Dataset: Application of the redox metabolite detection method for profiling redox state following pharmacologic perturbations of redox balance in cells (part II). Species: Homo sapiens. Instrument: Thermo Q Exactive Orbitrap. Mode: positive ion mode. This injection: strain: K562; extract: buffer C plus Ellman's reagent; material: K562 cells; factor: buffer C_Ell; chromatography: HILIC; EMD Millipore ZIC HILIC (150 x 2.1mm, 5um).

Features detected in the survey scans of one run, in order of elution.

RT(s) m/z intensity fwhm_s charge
637 192.050 2.1e5 43 -
637 436.866 2.1e5 11 -
637 240.925 1.8e5 13 -
637 97.028 1.8e5 17 -
637 243.097 1.7e5 15 -
637 256.927 1.7e5 15 -
637 168.065 1.4e5 17 -
637 213.016 1.3e5 13 -
637 203.006 1.1e5 32 -
637 504.964 1.1e5 13 -
637 253.102 1.0e5 13 -
637 332.884 9.7e4 13 -
637 139.050 9.4e4 30 -
637 159.149 8.4e4 30 -
637 700.917 8.3e4 9 -
637 373.911 7.9e4 9 -
637 129.018 7.5e4 9 -
637 252.024 7.4e4 15 -
637 187.080 6.5e4 9 -
637 215.094 6.1e4 9 -
637 409.183 6.1e4 17 -
637 278.202 5.8e4 17 -
637 172.097 5.4e4 13 -
639 438.842 8.8e5 11 -
639 338.341 5.2e5 337 -
639 430.861 5.2e5 13 -
639 414.884 4.2e5 13 -
639 475.095 3.5e5 19 1
639 460.824 3.4e5 11 -
639 482.996 3.0e5 15 -
639 336.894 2.9e5 13 -
639 230.042 2.7e5 28 -
639 218.124 2.6e5 15 -
639 500.023 2.6e5 17 1
639 212.032 2.3e5 15 -
639 209.059 2.2e5 15 -
639 145.049 1.6e5 22 -
639 433.887 1.3e5 9 -
639 658.741 9.3e4 9 -
639 305.000 7.7e4 11 -
639 482.806 7.7e4 9 -
639 217.082 6.6e4 11 -
639 338.901 6.5e4 9 -
639 204.050 6.5e4 11 -
639 166.107 5.7e4 20 -
639 211.169 5.2e4 11 -
641 245.056 9.3e5 11 1
641 283.018 9.3e5 17 1
641 306.094 3.9e5 24 -
641 288.084 2.5e5 11 -
641 196.961 1.8e5 11 -
641 416.873 1.4e5 15 -
641 120.966 9.5e4 9 -
641 402.977 9.5e4 9 -
641 528.839 9.2e4 9 -
641 278.063 8.1e4 11 -
641 194.066 6.7e4 24 -
641 280.104 5.9e4 15 -
643 98.984 7.8e5 19 -
643 357.055 4.1e5 11 -
643 109.028 3.9e5 15 -
643 174.040 2.0e5 24 -
643 134.027 1.9e5 13 -
643 271.041 1.6e5 13 -
643 207.005 1.5e5 15 -
643 278.994 1.4e5 15 -
643 358.876 1.3e5 13 -
643 190.071 1.1e5 17 -
643 376.971 9.8e4 9 -
643 260.196 8.4e4 11 -
643 160.043 7.8e4 32 -
643 250.056 6.6e4 13 -
643 150.027 5.4e4 24 -
646 248.087 8.6e5 17 -
646 184.049 7.6e5 13 -
646 171.005 3.3e5 13 -
646 170.058 3.2e5 32 -
646 240.026 2.8e5 13 -
646 233.113 1.8e5 11 -
646 260.053 1.3e5 15 -
646 372.065 1.2e5 141 -
646 212.084 1.2e5 9 -
646 298.096 1.2e5 41 -
646 667.122 1.1e5 19 -
646 367.005 1.0e5 133 -
646 192.987 1.0e5 11 -
646 244.092 8.3e4 9 -
646 295.149 7.2e4 15 -
646 190.034 6.8e4 15 -
646 88.022 6.6e4 9 -
646 233.026 5.9e4 9 -
648 529.986 7.8e5 9 -
648 181.071 5.9e5 11 -
648 184.065 4.7e5 19 -
648 184.082 4.6e5 24 -
648 120.065 3.2e5 22 -
648 389.131 3.0e5 13 -
648 730.070 2.2e5 11 -
648 225.016 2.1e5 13 -
648 747.908 1.9e5 30 -
648 839.878 1.9e5 11 -
648 854.121 1.7e5 15 -
648 212.105 1.5e5 11 -
648 86.060 1.3e5 30 -
648 184.007 1.2e5 26 -
648 150.055 9.3e4 11 -
648 142.050 9.0e4 9 -
648 156.042 8.8e4 13 -
648 215.094 8.5e4 37 -
648 100.076 8.3e4 35 -
648 167.154 7.7e4 11 -
648 647.935 6.8e4 15 -
648 448.070 6.0e4 11 -
650 244.079 8.1e5 11 -
650 261.037 6.5e5 13 -
650 104.071 6.4e5 24 -
650 184.067 4.3e5 19 -
650 741.903 3.4e5 17 -
650 247.047 2.9e5 13 -
650 132.065 2.7e5 43 -
650 396.091 2.4e5 9 -
650 324.059 2.4e5 15 -
650 768.031 1.9e5 11 -
650 127.039 1.8e5 19 -
650 772.486 1.8e5 13 -
650 133.061 1.7e5 22 -
650 368.063 1.6e5 22 -
650 783.475 1.6e5 11 -
650 277.055 1.4e5 11 -
650 213.094 1.2e5 39 -
650 658.901 1.0e5 13 -
650 174.992 9.5e4 159 -
650 250.092 9.1e4 69 -
650 139.018 7.0e4 26 -
650 374.155 6.8e4 15 -
652 447.067 3.8e5 13 -
652 137.065 3.7e5 15 -
652 226.128 2.5e5 15 -
652 260.044 2.4e5 13 -
652 553.061 2.1e5 19 -
652 259.092 1.8e5 11 -
652 586.976 1.8e5 17 -
652 97.991 1.7e5 113 -
652 322.113 1.7e5 11 -
652 244.066 1.7e5 11 -
652 219.005 1.7e5 13 -
652 726.012 1.6e5 9 -
652 137.059 1.4e5 13 -
652 240.142 1.3e5 224 -
652 567.969 1.2e5 17 -
652 100.112 1.1e5 156 -
652 184.059 9.1e4 28 -
652 163.075 8.8e4 207 -
652 293.097 8.8e4 24 -
652 136.931 7.8e4 11 -
652 301.070 7.1e4 11 -
652 127.000 6.5e4 11 -
652 426.101 6.5e4 9 -
654 508.033 4.2e5 15 -
654 546.999 3.9e5 17 1
654 508.042 3.8e5 17 -
654 545.949 3.4e5 19 -
654 560.925 2.5e5 17 -
654 228.196 1.7e5 257 -
654 346.124 1.5e5 24 -
654 508.053 1.5e5 11 -
654 237.016 1.3e5 15 -
654 119.035 1.2e5 13 -
654 808.011 1.2e5 9 -
654 508.064 1.1e5 11 -
654 935.029 9.0e4 13 -
654 281.099 8.7e4 24 -
654 703.573 8.4e4 37 -
654 154.086 8.2e4 141 -
654 308.091 7.8e4 15 -
654 601.951 7.6e4 11 -
654 248.076 7.2e4 19 -
654 260.087 6.9e4 17 -
656 273.036 9.3e5 17 1
656 643.926 2.1e5 22 -
656 313.029 1.7e5 17 -
656 276.155 9.5e4 13 -
656 291.047 8.3e4 9 -
656 551.953 8.1e4 17 -
658 205.082 5.3e5 15 -
658 336.105 2.0e5 19 -
658 239.148 1.4e5 213 -
658 177.958 1.1e5 32 -
658 287.063 9.1e4 13 -
658 314.146 6.0e4 70 -
658 474.183 5.5e4 11 -
658 194.066 4.8e4 15 -
658 415.009 4.7e4 13 -
661 194.085 4.4e5 146 -
661 212.084 1.3e5 24 -
661 339.345 1.2e5 170 -
661 266.088 1.2e5 30 -
661 237.196 1.1e5 235 -
661 203.183 1.0e5 161 -
661 150.112 7.1e4 161 -
661 227.175 6.6e4 54 -
661 74.060 5.9e4 37 -
661 128.071 4.8e4 13 -
663 529.988 3.7e5 20 -
663 298.114 2.0e5 13 -
663 219.195 5.7e4 13 -
663 282.221 5.5e4 9 -
663 400.244 5.3e4 22 -
663 611.183 4.9e4 9 -
663 185.165 4.6e4 9 -
663 933.979 4.6e4 9 -
665 176.037 5.3e5 13 -
665 567.062 4.0e5 13 1
665 912.004 3.4e5 15 1
665 97.029 1.9e5 17 -
665 274.014 1.6e5 13 -
665 612.119 1.3e5 11 -
665 307.032 8.5e4 13 -
665 97.027 8.3e4 19 -
665 292.982 7.3e4 15 -
665 158.027 5.6e4 11 -
665 447.347 5.1e4 24 -
665 532.384 4.9e4 68 -
667 809.011 3.1e5 11 -
667 226.055 3.0e5 20 -
667 426.991 2.6e5 13 -
667 611.025 2.4e5 15 -
667 210.061 2.0e5 11 -
667 208.169 1.3e5 246 -
667 502.986 1.1e5 13 -
667 274.971 9.7e4 9 -
667 251.185 9.1e4 228 -
667 551.968 7.6e4 17 -
667 450.018 7.0e4 52 -
667 737.994 6.4e4 11 -
667 178.950 6.4e4 9 -
667 405.037 6.3e4 9 -
667 312.228 5.5e4 9 -
667 762.589 4.8e4 15 -
667 223.063 4.6e4 57 -
669 191.066 7.2e5 15 -
669 231.011 2.1e5 37 -
669 282.097 1.9e5 11 -
669 254.087 1.7e5 20 -
669 119.090 1.5e5 513 -
669 319.113 1.2e5 13 -
669 285.200 1.2e5 104 -
669 374.063 1.1e5 143 -
669 366.116 8.4e4 15 -
669 313.111 7.9e4 9 -
669 220.133 6.9e4 181 -
669 189.179 6.0e4 50 -
669 300.201 5.6e4 24 -
669 72.081 5.4e4 17 -
669 399.346 5.3e4 26 -
669 225.196 5.0e4 9 -
672 303.047 8.3e5 20 1
672 300.107 7.2e5 13 1
672 123.055 4.3e5 152 -
672 744.082 3.9e5 17 1
672 138.055 2.6e5 13 -
672 538.083 2.0e5 15 -
672 372.544 1.7e5 15 -
672 253.103 7.3e4 48 -
672 177.113 6.9e4 148 -
672 130.086 6.5e4 24 -
672 213.048 6.3e4 9 -
672 90.091 5.6e4 15 -
672 237.108 5.4e4 9 -
674 343.040 2.1e5 17 -
674 364.065 1.6e5 15 -
674 102.128 9.4e4 87 -
674 321.058 8.8e4 13 -
674 383.217 4.7e4 11 -
676 333.058 2.0e5 22 -
676 665.039 1.1e5 13 -
676 172.060 8.6e4 13 -
676 334.124 8.6e4 9 -
676 159.149 7.9e4 150 -
676 434.334 5.1e4 24 -
678 261.037 9.6e5 15 -
678 177.051 9.2e5 13 -
678 207.005 5.7e5 15 -
678 188.176 5.6e5 70 -
678 278.063 5.1e5 11 -
678 134.045 4.2e5 13 -
678 199.032 3.4e5 13 -
678 287.087 2.6e5 13 -
678 521.067 2.5e5 11 -
678 431.102 2.1e5 11 -
678 222.108 2.0e5 13 -
678 298.052 1.7e5 15 -
678 233.124 1.6e5 24 -
678 402.977 1.5e5 17 -
678 768.031 1.4e5 13 -
678 378.187 1.3e5 13 -
678 790.011 1.2e5 11 -
678 159.040 1.2e5 13 -
678 184.181 1.2e5 218 -
678 158.045 1.1e5 13 -
678 125.071 8.3e4 152 -
678 934.089 7.9e4 11 -
678 437.080 7.9e4 9 -
678 88.039 7.1e4 15 -
678 576.410 5.9e4 15 -
678 298.992 5.6e4 11 -
678 160.043 5.5e4 35 -
678 649.930 4.9e4 11 -
678 181.122 4.6e4 9 -
680 243.026 8.8e5 13 1
680 631.170 3.8e5 11 1
680 408.161 3.4e5 13 -
680 543.049 2.0e5 11 -
680 343.053 1.9e5 13 -
680 587.110 1.5e5 11 -
680 483.014 1.1e5 13 -
680 366.069 9.8e4 15 -
680 488.163 7.5e4 13 -
680 269.077 7.5e4 11 -
680 391.182 7.3e4 11 -
680 475.203 6.5e4 9 -
680 427.125 6.3e4 11 -
680 282.221 6.2e4 55 -
680 100.076 5.7e4 37 -
680 172.097 5.3e4 15 -
680 219.195 5.1e4 17 -
680 116.034 4.8e4 9 -
680 415.211 4.6e4 15 -
682 362.119 1.7e5 15 -
682 471.059 1.1e5 15 -
682 260.052 9.5e4 13 -
682 184.082 8.8e4 24 -
682 464.373 8.4e4 109 -
682 538.165 7.8e4 24 -
682 172.133 5.6e4 9 -
682 198.128 5.4e4 102 -
685 484.276 8.1e5 15 1
685 370.073 5.2e5 13 1
685 140.995 3.0e5 20 -
685 404.025 2.6e5 22 -
685 243.073 2.0e5 20 -
685 244.190 1.2e5 231 -
685 448.363 1.1e5 144 -
685 373.050 7.7e4 20 -
685 400.243 6.6e4 139 -
685 204.027 6.4e4 17 -
685 351.068 6.3e4 17 -
685 253.179 5.6e4 24 -
685 399.250 5.0e4 9 -
685 332.331 4.9e4 26 -
685 684.201 4.5e4 52 -
687 187.000 7.9e5 20 -
687 208.982 3.9e5 20 -
687 290.145 2.1e5 15 -
687 204.147 9.8e4 17 -
687 262.139 8.4e4 20 -
687 265.056 6.0e4 20 -
687 426.007 5.6e4 17 -
687 153.091 5.4e4 28 -
687 203.140 4.8e4 15 -
687 144.138 4.8e4 11 -
687 185.070 4.7e4 13 -
687 436.342 4.6e4 28 -
689 442.147 6.5e5 15 1
689 618.198 2.0e5 33 -
689 295.093 1.8e5 15 -
689 768.080 1.5e5 13 -
689 464.128 1.5e5 11 -
689 191.164 1.4e5 246 -
689 230.964 1.3e5 24 -
689 336.140 1.3e5 11 -
689 206.055 1.2e5 46 -
689 263.087 1.2e5 22 -
689 368.063 5.9e4 13 -
689 416.873 5.0e4 15 -
689 90.091 5.0e4 11 -
689 328.941 4.9e4 13 -
689 158.081 4.8e4 20 -
689 90.055 4.6e4 11 -
691 304.161 2.6e5 13 -
691 241.154 1.1e5 233 -
691 181.008 1.0e5 26 -
691 291.082 7.6e4 11 -
691 372.951 6.7e4 17 -
691 332.005 6.2e4 105 -
691 452.843 5.1e4 15 -
693 645.131 3.0e5 17 1
693 618.073 2.5e5 35 -
693 323.069 1.9e5 15 -
693 373.552 9.4e4 17 -
693 276.155 6.7e4 11 -
693 240.925 6.2e4 17 -
693 147.113 6.2e4 15 -
693 360.140 5.6e4 9 -
693 123.092 5.6e4 15 -
693 430.861 5.0e4 11 -
695 252.992 9.2e4 17 -
695 164.930 8.7e4 26 -
695 667.113 6.7e4 13 -
695 261.121 4.7e4 15 -
